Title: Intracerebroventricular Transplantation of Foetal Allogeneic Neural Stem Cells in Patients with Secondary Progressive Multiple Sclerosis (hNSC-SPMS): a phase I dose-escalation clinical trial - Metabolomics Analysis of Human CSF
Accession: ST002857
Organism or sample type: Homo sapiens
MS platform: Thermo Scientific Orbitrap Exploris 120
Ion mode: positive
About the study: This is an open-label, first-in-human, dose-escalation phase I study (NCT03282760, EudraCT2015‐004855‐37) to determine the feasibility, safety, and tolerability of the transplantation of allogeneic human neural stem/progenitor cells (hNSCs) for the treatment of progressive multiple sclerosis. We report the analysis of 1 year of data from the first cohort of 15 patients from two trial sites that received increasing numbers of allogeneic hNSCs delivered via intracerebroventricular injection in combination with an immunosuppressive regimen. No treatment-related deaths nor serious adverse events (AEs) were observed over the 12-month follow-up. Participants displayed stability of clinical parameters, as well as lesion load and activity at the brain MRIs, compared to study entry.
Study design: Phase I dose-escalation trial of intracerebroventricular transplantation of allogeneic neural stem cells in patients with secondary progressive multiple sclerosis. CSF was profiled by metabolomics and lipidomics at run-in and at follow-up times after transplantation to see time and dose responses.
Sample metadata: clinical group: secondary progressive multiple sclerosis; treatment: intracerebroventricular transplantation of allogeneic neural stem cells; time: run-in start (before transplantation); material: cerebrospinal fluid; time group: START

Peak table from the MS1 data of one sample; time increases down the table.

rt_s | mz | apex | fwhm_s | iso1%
109 | 786.8067 | 2.5e5 | 1 | -
109 | 891.7799 | 2.5e5 | 1 | -
109 | 835.0448 | 2.5e5 | 1 | -
109 | 834.8570 | 2.3e5 | 1 | -
109 | 955.4789 | 2.2e5 | 1 | -
109 | 838.9814 | 2.0e5 | 1 | -
109 | 893.5117 | 1.9e5 | 1 | -
109 | 957.4068 | 1.9e5 | 1 | -
109 | 953.9066 | 1.9e5 | 1 | -
109 | 953.8337 | 1.7e5 | 1 | -
109 | 175.0965 | 1.3e5 | 1 | -
109 | 253.1646 | 7.5e5 | 1 | -
109 | 892.6455 | 2.4e5 | 1 | 103
109 | 891.3139 | 1.7e5 | 1 | 238
109 | 890.3145 | 1.2e5 | 1 | -
109 | 958.6198 | 1.0e5 | 2 | -
109 | 319.1729 | 7.9e5 | 2 | -
109 | 132.0445 | 3.8e5 | 1 | -
109 | 164.1434 | 1.2e5 | 1 | -
110 | 197.1284 | 8.1e5 | 1 | -
110 | 260.1857 | 6.6e5 | 1 | -
110 | 459.2567 | 3.3e5 | 2 | -
110 | 201.1099 | 3.3e5 | 1 | -
110 | 737.7317 | 2.3e5 | 1 | -
110 | 829.8210 | 1.8e5 | 2 | -
110 | 737.8431 | 1.6e5 | 2 | -
110 | 127.0755 | 1.6e5 | 2 | -
110 | 90.0085 | 1.4e5 | 6 | -
110 | 303.1415 | 2.9e5 | 1 | -
110 | 185.1285 | 2.3e5 | 1 | -
110 | 141.0911 | 2.2e5 | 2 | -
110 | 223.0940 | 1.8e5 | 2 | -
110 | 829.6968 | 1.6e5 | 2 | -
110 | 189.1487 | 1.5e5 | 1 | -
110 | 253.1408 | 1.3e5 | 3 | -
110 | 239.1755 | 1.1e5 | 2 | -
110 | 298.1861 | 1.0e5 | 1 | -
110 | 789.5700 | 1.0e5 | 2 | -
110 | 737.9545 | 9.9e4 | 2 | -
110 | 95.0606 | 4.3e5 | 2 | -
